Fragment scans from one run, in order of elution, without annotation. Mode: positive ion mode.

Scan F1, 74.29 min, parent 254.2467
ions <- data.frame(mz = c(60.0835, 85.9536, 98.1152, 100.0898, 109.0218, 112.0712, 113.0675, 113.8547, 136.0885, 138.9986, 140.1618, 145.0344, 150.1352, 155.0471, 164.0918, 166.1802, 169.0924, 173.1828, 176.1822, 179.1667, 182.1598, 183.1809, 194.1462, 195.1937, 196.1218, 198.1341, 208.1487, 208.9884, 211.2484, 212.1300, 213.0192, 218.1053, 219.2723, 236.2177, 237.2009),
  intensity = c(4, 6, 2, 23, 3, 4, 2, 3, 4, 6, 10, 4, 2, 6, 3, 6, 2, 9, 3, 8, 2, 6, 12, 7, 15, 5, 16, 3, 5, 27, 3, 9, 10, 100, 32))

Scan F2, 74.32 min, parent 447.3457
ions <- data.frame(mz = c(83.1086, 85.0523, 99.0483, 141.0594, 148.9376, 167.0290, 289.0971, 307.1784, 428.6625, 429.4044, 430.3405, 431.2664),
  intensity = c(2, 24, 20, 81, 8, 1, 100, 37, 1, 4, 1, 2))

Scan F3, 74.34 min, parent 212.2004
ions <- data.frame(mz = c(72.0615, 136.1147, 137.9889, 141.1299, 148.0477, 155.1767, 166.1721, 167.0864, 170.0440, 176.1673, 184.1465, 194.1440, 195.1196),
  intensity = c(67, 3, 5, 25, 12, 12, 7, 9, 19, 7, 17, 100, 58))

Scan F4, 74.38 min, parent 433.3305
ions <- data.frame(mz = c(85.1026, 123.0675, 127.0980, 141.1285, 149.0783, 163.1683, 167.2025, 191.2034, 245.1204, 259.2519, 263.3246, 275.1958, 289.2793, 291.2917, 293.2794, 307.3341, 319.0422, 321.0282, 322.9037, 323.9515, 342.3266, 349.4193, 357.6721, 363.3121, 373.2013, 375.4318, 376.4370, 377.2920, 379.3383, 387.4165, 392.2480, 397.4161, 415.4161, 416.4250, 417.4119, 424.4337),
  intensity = c(38, 2, 77, 70, 27, 3, 4, 2, 3, 5, 3, 100, 56, 3, 38, 48, 3, 23, 19, 3, 2, 3, 4, 3, 7, 4, 4, 2, 2, 5, 2, 2, 93, 48, 3, 3))

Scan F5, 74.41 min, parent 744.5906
ions <- data.frame(mz = c(184.0544, 185.0892, 445.3270, 480.4708, 504.5627, 603.6857, 604.7180, 682.2095, 683.9316, 709.8661, 726.1541, 727.0582, 727.7881),
  intensity = c(54, 1, 1, 1, 3, 100, 1, 1, 1, 2, 2, 2, 3))

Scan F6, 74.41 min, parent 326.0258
ions <- data.frame(mz = c(222.9939, 223.9778, 224.9788, 248.9734, 265.9816, 266.0055, 266.9893, 284.9995),
  intensity = c(4, 6, 37, 1, 5, 42, 100, 1))

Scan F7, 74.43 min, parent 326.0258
ions <- data.frame(mz = c(83.1051, 109.0942, 123.1218, 132.0530, 138.1124, 139.1317, 154.1403, 164.1837, 183.1388, 193.2020, 194.0874, 199.2159, 206.1299, 214.1253, 223.0891, 224.2010, 244.2455, 247.2616, 248.1306, 251.1735, 253.1459, 255.1574, 263.2615, 265.2626, 266.1407, 267.2605, 269.2938, 270.2161, 281.3004, 283.2480, 284.2006, 290.2653, 291.2888, 298.3248, 307.2706, 308.2955),
  intensity = c(6, 5, 18, 6, 5, 4, 2, 11, 9, 9, 6, 5, 2, 3, 4, 10, 3, 8, 6, 4, 4, 5, 5, 16, 43, 31, 2, 4, 3, 12, 14, 4, 6, 7, 59, 100))

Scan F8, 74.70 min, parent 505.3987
ions <- data.frame(mz = c(111.0878, 145.1613, 151.0615, 183.2228, 207.0087, 223.2291, 235.1967, 239.1297, 255.2261, 281.2018, 299.2940, 362.2835, 366.7646, 371.4359, 373.3740, 381.1751, 399.3314, 401.3366, 408.6581, 420.4195, 431.2684, 442.5068, 444.5426, 445.4770, 447.4549, 451.3443, 464.0990, 473.4001, 475.4822, 477.7535, 484.5244, 487.5080, 488.5405, 489.4285, 496.7984, 497.4782),
  intensity = c(3, 2, 2, 3, 4, 8, 3, 3, 3, 8, 3, 6, 4, 2, 3, 3, 4, 5, 4, 2, 3, 2, 6, 26, 10, 3, 4, 3, 4, 5, 3, 100, 26, 2, 23, 6))

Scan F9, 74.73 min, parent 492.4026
ions <- data.frame(mz = c(123.0927, 164.1729, 168.0980, 169.1130, 193.0204, 221.2538, 242.1424, 249.2534, 274.2703, 277.2234, 293.3274, 325.2797, 336.3539, 361.2831, 363.3938, 371.1899, 380.3232, 384.3773, 388.2758, 391.2516, 403.8232, 413.9935, 432.3958, 433.7514, 434.3976, 436.5302, 439.8541, 447.4599, 451.1697, 460.5098, 462.3605, 465.9597, 472.3518, 474.5042, 475.5066, 483.8911),
  intensity = c(2, 2, 4, 6, 7, 4, 3, 6, 2, 2, 4, 4, 3, 3, 6, 3, 7, 5, 3, 4, 3, 2, 16, 13, 8, 2, 3, 10, 6, 2, 5, 3, 2, 100, 41, 8))

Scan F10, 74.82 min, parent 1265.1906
ions <- data.frame(mz = c(339.3961, 415.4510, 450.5374, 505.7388, 559.5875, 564.7435, 589.7460, 600.8409, 605.6924, 621.7745, 629.0499, 653.7517, 683.8901, 707.8796, 735.9219, 783.8093, 798.1784, 816.0042, 817.9290, 821.0869, 929.1129, 962.0607, 1041.2651, 1080.3666, 1103.1738, 1121.2600, 1127.3638, 1148.1124, 1203.6277, 1205.2782, 1210.0376, 1223.5200, 1246.5679, 1247.5516, 1248.4088, 1249.7231),
  intensity = c(13, 14, 7, 7, 8, 10, 7, 8, 13, 8, 7, 10, 10, 8, 7, 8, 11, 7, 9, 7, 8, 14, 8, 9, 7, 13, 13, 9, 10, 29, 13, 13, 25, 53, 100, 20))

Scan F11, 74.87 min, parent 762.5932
ions <- data.frame(mz = c(184.0669, 185.0276, 186.1165, 283.1611, 367.2087, 378.4058, 385.3624, 416.3945, 451.3956, 490.7242, 491.8041, 497.5119, 506.5872, 591.8045, 621.5993, 663.7524, 671.8181, 675.0892, 702.7118, 704.7867, 718.8688, 719.6990, 720.7723, 727.2124, 744.7304, 745.8483),
  intensity = c(100, 20, 10, 1, 1, 5, 3, 1, 1, 1, 1, 1, 2, 1, 4, 1, 1, 1, 2, 3, 1, 7, 2, 1, 10, 11))

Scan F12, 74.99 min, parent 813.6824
ions <- data.frame(mz = c(183.9921, 184.9640, 186.1166, 209.0913, 385.3590, 521.5999, 528.3806, 529.6125, 555.5860, 557.5448, 585.6265, 672.8253, 673.6941, 691.7672, 710.9198, 751.8895, 753.7419, 754.7357, 755.7315, 756.9748, 768.9035, 770.8980, 771.7823, 794.9307, 795.8970, 796.8366, 797.8239),
  intensity = c(100, 5, 1, 1, 1, 1, 4, 1, 1, 2, 2, 2, 17, 2, 1, 1, 5, 8, 15, 2, 1, 4, 12, 3, 32, 5, 2))

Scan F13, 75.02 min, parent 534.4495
ions <- data.frame(mz = c(157.0474, 191.1566, 208.0218, 246.1889, 250.2150, 263.3142, 278.6926, 309.1393, 362.4117, 392.1306, 408.4230, 420.7405, 432.3528, 436.6823, 439.4556, 445.4683, 447.5047, 448.5073, 449.4928, 458.4445, 459.8014, 474.4939, 476.5349, 477.3302, 489.6696, 490.7870, 492.3676, 498.5021, 499.6101, 504.7233, 505.5380, 506.4380, 508.2454, 516.5438, 517.5964, 526.4676),
  intensity = c(4, 3, 5, 3, 4, 3, 4, 4, 4, 4, 3, 12, 5, 3, 7, 3, 3, 3, 4, 6, 3, 17, 11, 3, 7, 11, 4, 3, 9, 8, 5, 7, 3, 100, 48, 13))

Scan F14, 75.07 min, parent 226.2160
ions <- data.frame(mz = c(86.0684, 94.0379, 98.1293, 100.0226, 110.8859, 123.0357, 128.1455, 140.1802, 141.0634, 142.0830, 152.0998, 155.1023, 156.0812, 164.0237, 166.0593, 167.0479, 168.0579, 170.0420, 180.0090, 181.0637, 191.1829, 192.1262, 193.1900, 194.2016, 196.0488, 198.1184, 208.1996),
  intensity = c(55, 2, 8, 19, 2, 10, 7, 10, 19, 7, 9, 8, 13, 8, 90, 18, 3, 3, 12, 8, 4, 5, 6, 12, 5, 9, 100))

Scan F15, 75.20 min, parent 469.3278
ions <- data.frame(mz = c(122.9976, 171.0778, 173.1978, 191.1964, 203.1878, 227.0958, 259.2935, 279.1503, 283.2006, 284.3273, 297.1527, 313.3489, 324.3520, 325.1572, 327.2457, 329.2234, 338.3124, 339.2018, 351.3057, 394.3453, 398.2376, 401.3311, 409.3086, 410.3561, 411.2896, 413.4280, 423.3944, 427.3386, 430.4813, 433.4095, 440.3854, 450.4763, 451.4305, 452.3506, 453.3049, 460.7608),
  intensity = c(3, 4, 5, 3, 3, 4, 3, 3, 3, 3, 2, 2, 3, 6, 2, 17, 2, 3, 2, 4, 3, 3, 57, 13, 10, 4, 8, 10, 29, 6, 7, 9, 53, 100, 4, 10))

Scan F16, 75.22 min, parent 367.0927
ions <- data.frame(mz = c(95.0856, 109.1008, 128.0326, 137.1312, 143.9793, 152.0776, 303.3559, 315.3807, 339.3135, 349.2990),
  intensity = c(67, 100, 82, 81, 59, 78, 59, 67, 71, 96))

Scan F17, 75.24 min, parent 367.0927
ions <- data.frame(mz = c(111.0601, 123.1195, 165.1623, 171.1819, 181.2275, 197.2093, 210.1507, 213.1288, 215.1776, 223.1414, 240.1122, 243.2286, 251.1929, 260.2497, 275.2371, 279.1931, 281.2341, 283.2441, 284.3098, 288.1687, 290.2150, 291.1762, 305.3593, 307.2157, 308.9918, 311.2090, 313.3045, 320.0826, 321.3737, 323.2352, 330.3761, 331.3567, 340.1431, 348.3460, 349.3595, 350.3629),
  intensity = c(3, 2, 5, 2, 3, 2, 3, 2, 2, 2, 3, 3, 2, 2, 3, 4, 2, 5, 3, 3, 3, 4, 4, 24, 100, 5, 3, 5, 3, 3, 3, 11, 34, 11, 81, 9))

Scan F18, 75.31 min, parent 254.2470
ions <- data.frame(mz = c(83.0903, 86.1132, 98.0191, 100.1292, 112.0621, 123.0238, 126.0307, 137.0312, 140.0995, 142.1419, 151.1747, 155.1030, 162.0984, 164.1932, 166.1593, 169.1273, 179.0817, 180.2143, 180.9970, 194.2112, 195.0927, 196.1498, 198.1625, 209.1452, 212.1481, 218.2343, 221.2641, 226.0704, 236.2035, 237.2327, 254.2445),
  intensity = c(2, 10, 3, 14, 3, 6, 5, 10, 5, 6, 9, 6, 3, 9, 6, 5, 7, 4, 9, 8, 11, 5, 9, 5, 19, 8, 3, 16, 100, 43, 8))

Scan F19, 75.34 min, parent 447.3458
ions <- data.frame(mz = c(83.0516, 85.0607, 99.0366, 141.0374, 148.9654, 166.9805, 286.7574, 289.0855, 307.2161, 429.4810, 431.2705),
  intensity = c(2, 24, 22, 85, 9, 2, 1, 100, 35, 3, 1))

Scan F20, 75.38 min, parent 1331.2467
ions <- data.frame(mz = c(313.3146, 325.3673, 339.4077, 381.4427, 407.4865, 415.4851, 419.4553, 463.5608, 477.7635, 503.7290, 517.5538, 551.7049, 599.8002, 601.8728, 603.7966, 615.9769, 681.7046, 723.9348, 806.1272, 850.0602, 871.9559, 886.1387, 892.1620, 954.0984, 960.1240, 1022.2402, 1108.1355, 1158.3459, 1164.4434, 1178.3138, 1232.3348, 1244.3777, 1246.5042, 1313.3685, 1314.3862, 1315.1128),
  intensity = c(3, 3, 3, 3, 4, 4, 3, 4, 3, 4, 3, 6, 4, 3, 3, 3, 3, 4, 3, 4, 3, 5, 4, 5, 4, 5, 4, 6, 6, 4, 4, 5, 4, 6, 100, 4))

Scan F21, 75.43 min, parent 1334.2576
ions <- data.frame(mz = c(331.1210, 452.7206, 462.4615, 547.8594, 559.9175, 582.7300, 587.5248, 615.8870, 653.8813, 670.7675, 682.8080, 700.6750, 721.7932, 758.9915, 795.0219, 841.2562, 914.6948, 945.1125, 957.2700, 991.7088, 1001.7084, 1008.4760, 1021.8533, 1065.3451, 1076.4381, 1092.3274, 1125.1976, 1198.6918, 1235.4497, 1250.1208, 1260.5763, 1299.7083, 1303.8949, 1315.8916, 1316.7914, 1317.5634),
  intensity = c(6, 4, 4, 9, 11, 7, 6, 7, 9, 10, 12, 5, 5, 4, 6, 4, 6, 4, 9, 10, 4, 12, 4, 6, 4, 9, 15, 9, 9, 7, 8, 11, 7, 16, 30, 100))

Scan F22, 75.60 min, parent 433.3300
ions <- data.frame(mz = c(85.0424, 99.1002, 127.1216, 141.0515, 148.9756, 151.1421, 167.1063, 168.0851, 173.0908, 211.0476, 213.0252, 237.1528, 261.2106, 275.1470, 287.7049, 289.1082, 293.1086, 307.2935, 319.1374, 321.0700, 322.9915, 345.2737, 349.3615, 373.1222, 373.9470, 375.2783, 388.3137, 389.4194, 391.3320, 397.4201, 398.3121, 403.9702, 415.4135, 416.4178, 424.8570, 425.4652),
  intensity = c(45, 25, 73, 100, 21, 3, 3, 3, 5, 8, 5, 4, 6, 78, 4, 94, 27, 44, 15, 31, 21, 5, 5, 39, 5, 17, 6, 8, 7, 6, 9, 11, 78, 40, 7, 5))

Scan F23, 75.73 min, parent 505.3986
ions <- data.frame(mz = c(121.0229, 148.1291, 209.1892, 225.1773, 227.0589, 239.2595, 264.1319, 267.2584, 282.1771, 297.2816, 299.7281, 357.1435, 361.3978, 376.4011, 381.3011, 384.2527, 385.4478, 387.0587, 411.3269, 411.9894, 415.3579, 417.4418, 420.5045, 429.5029, 444.8004, 445.4271, 446.4311, 447.3014, 449.4167, 459.5300, 461.6948, 463.4735, 468.6983, 487.5018, 488.4294, 497.2515),
  intensity = c(4, 4, 3, 4, 3, 4, 5, 3, 3, 4, 4, 3, 3, 4, 5, 5, 5, 6, 4, 5, 6, 5, 3, 5, 3, 17, 8, 6, 5, 8, 5, 3, 4, 100, 36, 16))

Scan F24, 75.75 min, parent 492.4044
ions <- data.frame(mz = c(133.1224, 135.1333, 186.1741, 212.1734, 224.0348, 250.8851, 270.2746, 283.3382, 292.2816, 307.2812, 313.3442, 320.2036, 323.1240, 333.2965, 347.2065, 366.4173, 377.3625, 398.2402, 405.3896, 406.2682, 407.4660, 416.4937, 417.7211, 419.4865, 431.8435, 432.5163, 433.2227, 434.3789, 446.3763, 447.4313, 449.2306, 457.5536, 474.5398, 475.5141, 476.4217, 483.6658),
  intensity = c(6, 4, 5, 5, 8, 5, 15, 4, 4, 4, 7, 5, 4, 6, 4, 8, 4, 4, 4, 8, 4, 9, 7, 5, 5, 15, 8, 20, 5, 12, 4, 10, 100, 21, 5, 12))

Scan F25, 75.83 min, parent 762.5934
ions <- data.frame(mz = c(184.0150, 185.0536, 186.0486, 378.3746, 498.6521, 505.3680, 506.4839, 534.6642, 551.6523, 568.9277, 571.4691, 621.7903, 663.6447, 677.9942, 702.7968, 719.5775, 721.2954, 726.8296, 727.8032, 743.9095, 744.8480, 745.9217, 753.6707),
  intensity = c(100, 17, 8, 5, 1, 2, 2, 1, 1, 1, 1, 7, 3, 1, 3, 5, 1, 3, 2, 3, 9, 9, 1))

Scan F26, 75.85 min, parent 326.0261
ions <- data.frame(mz = c(153.0700, 214.0867, 222.9933, 223.9778, 224.9787, 233.0362, 248.9727, 265.0019, 266.0053, 266.9892, 284.0162, 284.9988),
  intensity = c(2, 1, 6, 12, 76, 3, 2, 1, 37, 100, 1, 1))

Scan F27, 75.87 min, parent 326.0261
ions <- data.frame(mz = c(115.1155, 120.0065, 121.1458, 123.1069, 132.0707, 139.0997, 164.9490, 175.1882, 183.2259, 193.2271, 194.1852, 207.2424, 216.1758, 221.1817, 223.2715, 225.1900, 237.2922, 255.1513, 265.0762, 266.2273, 267.2208, 268.2279, 269.1825, 272.2885, 279.2676, 280.2944, 281.3500, 282.3434, 284.2211, 289.3414, 291.1953, 294.2125, 299.0990, 307.3778, 308.3536, 309.2979),
  intensity = c(3, 4, 9, 6, 10, 5, 12, 3, 5, 5, 4, 3, 8, 5, 6, 10, 6, 5, 16, 59, 29, 8, 5, 4, 3, 12, 7, 7, 10, 19, 8, 7, 4, 38, 100, 39))

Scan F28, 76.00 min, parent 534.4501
ions <- data.frame(mz = c(165.1678, 195.0764, 256.0342, 276.2238, 278.2493, 296.3348, 299.2813, 309.3832, 313.2643, 343.3866, 347.1266, 369.0718, 384.1754, 389.3012, 393.7096, 396.4355, 406.4298, 416.4135, 422.5047, 426.4468, 439.3626, 447.3630, 458.2899, 459.6590, 462.6903, 470.4893, 474.3668, 475.4023, 476.3817, 486.5180, 492.5837, 499.4989, 516.0037, 516.7324, 517.4794, 518.5049),
  intensity = c(6, 14, 7, 15, 11, 12, 9, 12, 6, 8, 7, 9, 9, 16, 9, 9, 11, 6, 6, 12, 15, 24, 7, 10, 13, 6, 71, 18, 49, 9, 14, 32, 18, 100, 90, 6))

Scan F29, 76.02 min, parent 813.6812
ions <- data.frame(mz = c(183.9866, 184.9585, 463.4711, 464.3549, 479.4647, 528.4371, 529.2476, 530.4304, 538.6985, 539.5346, 558.5441, 571.6740, 586.8544, 604.1801, 613.6489, 629.8455, 631.6361, 649.0530, 650.7519, 673.7205, 682.3723, 691.5534, 751.5826, 752.4627, 753.7203, 754.6567, 755.6075, 757.0134, 770.6174, 771.7177, 781.9258, 783.8311, 795.7591, 796.7947),
  intensity = c(100, 4, 3, 2, 1, 4, 2, 1, 1, 2, 1, 2, 1, 2, 2, 1, 1, 1, 2, 15, 1, 5, 2, 1, 6, 10, 12, 1, 3, 23, 1, 2, 32, 2))

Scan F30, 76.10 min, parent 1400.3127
ions <- data.frame(mz = c(463.6542, 474.6544, 517.5639, 571.6053, 584.7261, 602.5963, 613.6240, 686.7404, 688.2848, 692.9073, 694.9012, 709.0200, 709.8704, 710.9481, 725.6561, 750.8969, 818.7991, 823.8721, 833.7280, 860.9739, 953.8340, 969.0425, 1104.5570, 1138.3903, 1146.8850, 1148.2262, 1160.3475, 1177.2906, 1202.4835, 1217.2246, 1227.3179, 1232.1895, 1301.2876, 1322.7238, 1382.0957, 1383.4497),
  intensity = c(9, 5, 10, 5, 5, 5, 10, 9, 8, 7, 6, 16, 5, 8, 6, 7, 13, 5, 5, 8, 9, 5, 6, 8, 7, 10, 5, 6, 6, 7, 19, 9, 8, 6, 14, 100))

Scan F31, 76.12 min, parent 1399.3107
ions <- data.frame(mz = c(311.2584, 347.3126, 365.2788, 395.4773, 473.5650, 477.4666, 519.4633, 521.5558, 543.7603, 547.8657, 653.8176, 667.8639, 750.1267, 753.9696, 815.8875, 823.8871, 886.1581, 887.9669, 918.1165, 1040.3673, 1090.3551, 1110.2587, 1122.2880, 1146.7156, 1158.4745, 1226.3242, 1258.1910, 1312.7826, 1323.6130, 1335.8407, 1340.0375, 1349.4240, 1363.4146, 1364.3477, 1381.8109, 1382.5951),
  intensity = c(5, 4, 4, 5, 5, 4, 3, 3, 4, 3, 4, 3, 7, 9, 5, 5, 4, 4, 4, 4, 5, 4, 3, 5, 4, 5, 4, 4, 3, 3, 3, 5, 4, 4, 15, 100))

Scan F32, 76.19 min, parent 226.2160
ions <- data.frame(mz = c(86.0699, 100.1099, 122.9321, 127.0936, 135.0169, 137.1263, 138.0017, 140.1506, 141.1073, 154.1589, 155.1698, 156.1208, 164.9365, 166.0771, 168.1274, 170.1334, 180.1260, 180.9436, 185.0295, 192.2054, 198.1032, 208.1533, 209.1588),
  intensity = c(33, 29, 8, 5, 2, 3, 2, 2, 11, 7, 13, 4, 14, 61, 8, 4, 4, 16, 5, 3, 2, 100, 2))

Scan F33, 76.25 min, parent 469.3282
ions <- data.frame(mz = c(134.0019, 137.0916, 188.9349, 213.1191, 221.1940, 228.2422, 260.1789, 293.2944, 297.3145, 313.2954, 329.2475, 339.3407, 353.1315, 367.4066, 373.3301, 381.3068, 382.2294, 391.4443, 406.3052, 408.6685, 409.3566, 410.3035, 411.1908, 416.4391, 424.2939, 426.5182, 427.4204, 430.6703, 433.3887, 434.3397, 439.6755, 441.3094, 450.5446, 451.4905, 452.4632, 460.7116),
  intensity = c(4, 3, 5, 7, 3, 3, 3, 3, 3, 3, 21, 8, 3, 4, 5, 4, 6, 4, 4, 8, 41, 14, 13, 4, 5, 3, 8, 32, 10, 8, 17, 4, 8, 74, 100, 18))

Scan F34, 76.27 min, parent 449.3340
ions <- data.frame(mz = c(99.0452, 100.0819, 123.0297, 141.1505, 142.1571, 143.1232, 177.1422, 179.1154, 211.2217, 225.2159, 281.1246, 285.1291, 289.1486, 290.2454, 291.2323, 308.2372, 309.3300, 353.3580, 361.6587, 365.4000, 372.3789, 373.2986, 377.2453, 387.4046, 389.3623, 390.3477, 391.3114, 393.4767, 405.4206, 413.3399, 429.0208, 430.4152, 431.4536, 432.2687, 433.4825, 440.0397),
  intensity = c(18, 14, 5, 67, 37, 21, 4, 4, 4, 9, 4, 3, 15, 52, 41, 16, 17, 4, 5, 8, 4, 6, 6, 4, 27, 7, 28, 8, 7, 8, 7, 4, 100, 29, 6, 11))

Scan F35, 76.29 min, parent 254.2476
ions <- data.frame(mz = c(57.0069, 95.0746, 100.1174, 105.1218, 110.0797, 111.1046, 113.0814, 124.0455, 136.0943, 149.0765, 152.9250, 168.1391, 169.1203, 170.0664, 174.1948, 178.1004, 194.1798, 195.1878, 196.0809, 199.1270, 208.1909, 209.0932, 211.1964, 212.2593, 236.2278, 237.2325, 244.0815),
  intensity = c(4, 5, 21, 4, 6, 7, 4, 3, 4, 4, 4, 5, 5, 2, 2, 2, 36, 8, 21, 4, 11, 18, 8, 20, 100, 50, 5))

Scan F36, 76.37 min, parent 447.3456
ions <- data.frame(mz = c(83.0844, 85.0543, 99.0702, 141.0336, 148.9565, 166.9871, 286.7544, 287.9062, 289.1064, 307.1843, 411.4045, 429.3846, 431.2990),
  intensity = c(1, 29, 23, 84, 9, 2, 1, 4, 100, 38, 1, 5, 1))

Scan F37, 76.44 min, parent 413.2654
ions <- data.frame(mz = c(125.0167, 126.0611, 129.0895, 170.8471, 185.0491, 188.9985, 205.0790, 223.1593, 224.9997, 243.1774, 251.1768, 253.1150, 254.2657, 255.1891, 267.1401, 269.2596, 298.7334, 301.2202, 302.2681, 313.2419, 319.2908, 335.2551, 338.2240, 340.3582, 346.3893, 353.2553, 354.2822, 355.1414, 369.3495, 370.4367, 371.3045, 379.3509, 395.3333, 396.3065, 397.4301, 404.8654),
  intensity = c(8, 3, 3, 4, 7, 6, 3, 5, 5, 4, 3, 3, 3, 4, 3, 8, 3, 97, 9, 5, 3, 4, 3, 4, 3, 17, 16, 23, 3, 7, 10, 5, 100, 13, 7, 14))

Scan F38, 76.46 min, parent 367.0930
ions <- data.frame(mz = c(95.1321, 117.0028, 137.0982, 149.0880, 169.2000, 173.1576, 179.1563, 181.0207, 199.2528, 225.0653, 229.1731, 233.2462, 237.1834, 250.2188, 255.2888, 261.2996, 263.1545, 265.2200, 269.1912, 273.2723, 279.2412, 280.3481, 292.3529, 293.2558, 304.3316, 305.3248, 307.2700, 308.9945, 321.3657, 323.1408, 325.0732, 326.0826, 331.3355, 340.0572, 349.3168, 350.2707),
  intensity = c(3, 3, 2, 2, 2, 2, 3, 5, 2, 2, 4, 2, 4, 2, 6, 2, 2, 2, 4, 2, 5, 2, 2, 5, 2, 5, 21, 100, 2, 3, 10, 2, 20, 25, 59, 5))

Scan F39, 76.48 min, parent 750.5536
ions <- data.frame(mz = c(184.1313, 185.0927, 266.2704, 292.2950, 359.3857, 361.3403, 364.3231, 365.3762, 366.4443, 385.3574, 386.4494, 387.4380, 390.3321, 392.3350, 484.4810, 609.6699, 626.7212, 690.7574, 692.7919, 707.6517, 731.9025, 732.7369, 733.6478, 734.3550),
  intensity = c(2, 1, 1, 2, 3, 25, 22, 1, 1, 1, 1, 8, 100, 8, 1, 9, 11, 1, 2, 5, 2, 22, 2, 1))

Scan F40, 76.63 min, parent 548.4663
ions <- data.frame(mz = c(163.1743, 219.1235, 238.2799, 305.1775, 306.1591, 307.2490, 313.7028, 328.1722, 361.2432, 362.2542, 384.1670, 392.3055, 399.1518, 418.3537, 435.3899, 436.2067, 443.3243, 462.1156, 463.3416, 464.3568, 474.4985, 475.4879, 476.4374, 488.3541, 489.5037, 490.4290, 491.0559, 495.4535, 498.5762, 504.2802, 506.7654, 512.5927, 530.5230, 531.5098, 539.3726, 540.2135),
  intensity = c(4, 4, 5, 8, 12, 6, 4, 4, 7, 5, 5, 4, 5, 6, 3, 11, 4, 4, 8, 4, 22, 100, 3, 5, 21, 13, 4, 5, 8, 6, 8, 5, 93, 67, 17, 28))

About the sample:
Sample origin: Papio anubis
Instrument: LTQ Orbitrap Velos (Thermo Scientific)
Material: fetal cardiac tissue
Data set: MetaboLights MTBLS426 - GNPS Sexual dimorphism in the fetal cardiac response to maternal nutrient restriction.
MassIVE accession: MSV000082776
